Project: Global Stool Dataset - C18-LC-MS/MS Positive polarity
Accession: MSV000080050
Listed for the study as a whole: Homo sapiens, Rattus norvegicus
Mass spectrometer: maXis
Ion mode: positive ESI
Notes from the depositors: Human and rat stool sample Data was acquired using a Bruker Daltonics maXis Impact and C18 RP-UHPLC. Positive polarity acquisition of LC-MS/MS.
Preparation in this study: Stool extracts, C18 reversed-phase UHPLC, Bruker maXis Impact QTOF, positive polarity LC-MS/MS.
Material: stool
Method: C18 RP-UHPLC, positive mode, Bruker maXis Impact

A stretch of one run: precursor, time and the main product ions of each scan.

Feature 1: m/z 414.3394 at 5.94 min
114.067 26
126.091 22
150.094 22
151.108 24
159.116 26
166.088 36
168.102 100
171.114 34
180.103 79
211.128 31
212.160 28
219.218 23
225.135 26
232.101 29
263.073 24
275.169 22
288.121 23
292.124 23
292.152 27
345.170 22
369.213 25
414.340 64

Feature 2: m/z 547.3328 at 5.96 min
120.080 2
136.075 2
164.081 2
166.090 2
168.102 4
180.103 6
271.142 2
272.151 2
283.145 2
297.161 2
298.170 7
299.179 100
300.181 20
301.182 4
343.168 2
345.187 2
357.154 2
403.188 2
422.247 10
423.252 9
424.258 4
547.331 12

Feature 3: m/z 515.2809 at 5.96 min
108.082 11
110.073 7
126.095 6
137.061 5
160.078 6
161.062 7
163.076 18
168.103 100
169.106 8
177.093 10
180.103 45
181.107 6
205.088 9
206.087 5
223.098 27
224.091 5
259.145 6
275.173 8
293.187 38
294.191 13
390.156 7
393.112 14

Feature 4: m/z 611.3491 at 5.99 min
124.078 2
126.093 3
136.111 2
138.091 2
164.071 2
168.103 1
180.103 100
181.106 12
182.081 1
182.117 3
259.181 1
303.172 11
304.174 3
305.189 8
306.192 1
307.203 3
347.165 1
468.252 2
469.251 1
486.262 1
487.270 1

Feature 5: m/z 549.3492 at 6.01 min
227.155 1
285.162 1
299.178 50
300.186 100
301.190 20
302.192 2
424.263 13
425.270 18
426.276 8
427.280 1
549.349 27

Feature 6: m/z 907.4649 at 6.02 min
180.104 18
311.139 20
315.172 58
316.175 16
428.258 19
436.223 15
437.240 10
440.259 92
441.261 27
448.225 47
449.227 17
547.293 32
548.296 13
573.311 66
574.312 20
575.309 11
595.359 11
738.387 15
739.390 10
863.476 100
864.483 47
865.487 21

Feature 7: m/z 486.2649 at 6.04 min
95.053 8
107.089 8
134.060 15
138.091 8
150.096 9
152.072 39
158.103 8
166.088 13
168.102 34
175.081 8
180.104 100
181.108 11
187.092 9
194.083 56
195.085 11
293.187 19
359.163 8
360.160 8
360.227 8
437.236 8
484.345 9
486.270 9

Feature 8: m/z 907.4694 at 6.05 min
180.102 55
181.105 13
293.186 25
305.188 30
311.136 27
315.174 53
316.176 16
344.173 18
428.254 22
440.254 49
441.259 26
448.228 46
547.293 26
573.312 28
574.314 13
595.360 24
616.290 13
637.326 14
738.389 14
863.482 100
864.472 34
865.472 15

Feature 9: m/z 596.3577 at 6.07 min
126.092 6
166.088 11
180.103 39
181.106 4
299.139 6
300.145 6
300.189 4
301.151 8
303.169 5
343.168 5
344.174 9
345.183 81
346.185 18
467.240 11
468.245 29
469.244 11
470.268 100
471.272 31
472.268 9
593.328 10
594.336 6
596.355 30

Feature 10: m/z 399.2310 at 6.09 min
107.050 27
108.053 2
108.082 19
109.085 2
122.096 1
126.092 5
150.093 17
151.094 2
166.088 3
168.103 100
169.107 8
170.107 1
180.102 2
214.125 4
233.165 5
272.131 1
274.145 12
275.177 11
276.179 3
293.189 10
294.192 1

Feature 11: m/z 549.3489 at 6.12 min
122.097 2
126.093 3
136.111 2
166.087 2
180.102 4
227.155 1
241.172 1
285.161 1
299.178 28
300.185 55
301.193 57
302.194 7
303.173 2
424.262 8
425.270 12
426.279 100
427.283 22
427.345 1
428.283 2
549.348 18

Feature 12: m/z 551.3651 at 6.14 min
122.097 2
126.092 2
136.113 2
166.087 2
180.103 2
259.180 1
299.177 6
300.185 13
301.194 62
302.196 10
303.197 2
424.262 1
425.269 2
426.280 100
427.282 23
428.285 4
549.347 2
551.365 44

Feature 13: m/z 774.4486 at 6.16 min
126.093 3
168.102 3
180.102 20
181.107 2
293.187 2
303.177 3
305.188 2
345.184 13
357.184 75
357.238 2
358.187 18
359.191 4
470.269 9
471.272 2
482.268 22
483.272 8
484.163 2
484.279 3
649.365 75
650.368 30
651.370 5
774.451 100

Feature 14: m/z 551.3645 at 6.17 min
122.097 2
126.092 3
136.113 2
150.092 1
166.087 3
180.102 5
227.154 1
228.164 1
241.173 2
259.180 2
299.177 20
300.185 47
301.193 71
302.196 17
303.176 2
424.261 5
425.269 8
426.279 100
427.282 32
428.284 7
549.348 10
551.364 53

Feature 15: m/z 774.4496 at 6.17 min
155.068 4
168.103 7
180.103 30
181.106 5
305.189 4
345.179 7
346.185 5
357.183 65
358.185 22
359.146 4
359.192 4
466.228 4
467.221 7
470.275 7
482.268 16
483.269 7
490.352 4
649.364 65
650.367 26
651.372 7
772.435 3
774.449 100

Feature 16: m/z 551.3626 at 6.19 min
122.098 3
126.092 3
136.114 2
166.086 3
168.101 2
180.103 5
227.154 2
241.176 2
259.180 2
285.162 2
299.177 49
300.185 100
301.191 89
302.195 17
303.192 3
424.261 11
425.268 15
426.278 94
427.280 27
428.281 4
549.348 21
551.363 52

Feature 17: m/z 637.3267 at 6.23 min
124.077 8
150.092 8
166.087 7
180.102 100
181.108 16
273.159 7
285.122 10
289.157 7
293.187 10
303.126 7
303.168 33
327.166 8
343.168 11
344.174 14
345.153 9
345.182 7
347.160 32
348.168 7
355.266 9
373.277 8
468.243 7
637.324 8

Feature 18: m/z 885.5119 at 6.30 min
168.101 6
180.102 18
303.168 10
343.165 54
344.170 13
466.234 9
468.252 39
469.256 15
589.307 5
591.320 26
592.322 11
593.334 29
594.342 13
651.314 5
652.317 5
758.413 9
759.419 11
760.430 41
761.432 24
762.434 7
883.499 36
885.514 100

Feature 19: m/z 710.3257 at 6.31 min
126.092 8
136.113 43
180.102 100
181.105 20
209.092 19
212.075 26
213.075 8
259.181 48
260.183 10
285.056 10
295.073 11
305.189 11
377.123 7
404.218 46
405.223 10
406.219 9
418.146 10
464.150 59
465.152 15
465.222 14
585.236 12
595.341 9

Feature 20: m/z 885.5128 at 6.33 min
168.099 5
180.102 13
181.105 5
293.189 6
305.184 6
343.166 34
344.171 10
456.248 7
466.233 6
468.252 43
469.254 17
581.337 5
591.322 11
593.334 31
594.337 15
595.345 11
635.351 5
760.428 32
761.442 17
762.437 5
883.498 13
885.514 100

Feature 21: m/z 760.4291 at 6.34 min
126.091 2
168.102 3
180.102 7
181.103 3
303.168 2
331.166 1
343.167 100
344.169 21
345.175 5
345.221 1
456.192 1
456.249 4
457.264 1
466.183 2
468.252 34
469.254 11
470.256 4
471.227 1
635.349 2
637.332 1
758.419 2
760.431 25

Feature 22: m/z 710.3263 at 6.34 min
136.113 9
166.084 7
168.102 15
180.102 100
181.106 14
209.094 8
212.073 10
259.178 14
287.141 12
288.142 7
293.185 8
295.075 9
305.185 20
345.170 7
355.117 8
383.113 8
401.120 7
404.220 18
418.144 51
419.142 27
464.149 23
465.149 7

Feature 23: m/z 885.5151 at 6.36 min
180.102 21
303.172 3
343.167 25
344.170 6
456.253 10
457.250 5
466.235 4
468.251 44
469.253 15
470.258 4
581.336 7
582.339 4
591.316 4
593.336 49
594.340 18
595.340 5
635.343 3
760.428 23
761.430 11
762.438 3
883.495 8
885.515 100

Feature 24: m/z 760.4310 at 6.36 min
168.100 1
180.101 6
343.167 100
344.169 22
345.171 3
347.170 1
456.250 3
466.234 2
468.249 27
469.254 8
470.261 3
472.254 2
635.342 2
760.431 23

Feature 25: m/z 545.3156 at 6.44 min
126.093 17
166.088 9
168.103 9
173.107 9
180.101 51
185.095 8
253.132 12
291.165 10
293.188 10
299.175 22
300.182 11
315.168 9
345.180 10
404.197 27
405.210 14
406.209 17
419.217 22
420.230 74
421.236 31
422.248 18
543.329 13
545.313 100

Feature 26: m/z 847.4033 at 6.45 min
136.076 23
146.059 14
166.089 17
180.104 100
183.150 16
212.150 14
268.164 15
291.117 14
299.134 16
300.135 30
306.190 17
374.214 26
413.234 19
429.179 14
476.144 16
555.273 17
593.684 14
595.353 66
596.348 15
617.320 14
734.310 15
847.396 25

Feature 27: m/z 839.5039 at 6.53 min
168.100 23
180.104 31
194.116 18
293.190 17
297.161 15
298.166 15
422.245 54
423.251 23
424.261 20
521.309 16
522.312 12
537.261 16
545.313 12
547.333 100
548.333 43
549.342 20
589.349 12
590.349 12
591.352 13
714.424 12
715.437 18
839.510 94

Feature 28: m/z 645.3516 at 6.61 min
120.082 8
126.091 8
148.075 9
166.086 11
180.102 100
181.106 15
275.173 7
291.166 7
293.188 6
299.138 7
303.173 11
305.185 8
310.132 8
323.182 15
324.189 6
333.190 7
339.139 7
345.147 5
347.180 7
357.151 6
400.223 7
435.215 7

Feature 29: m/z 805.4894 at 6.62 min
148.113 26
149.115 3
165.138 8
168.099 4
180.103 100
181.106 14
182.108 3
192.102 8
209.128 40
210.131 7
293.189 10
294.189 2
305.187 55
306.189 12
388.224 20
389.229 6
501.309 18
502.315 7
513.310 93
514.313 31
515.313 7
595.350 4

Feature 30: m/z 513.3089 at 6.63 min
135.115 23
136.076 21
149.098 44
150.091 24
159.118 22
165.075 21
166.085 20
168.102 33
173.131 20
177.164 22
179.067 30
180.102 100
182.058 21
220.099 22
240.169 20
245.104 22
284.140 21
293.187 21
315.201 20
328.143 23
358.103 23
372.175 24
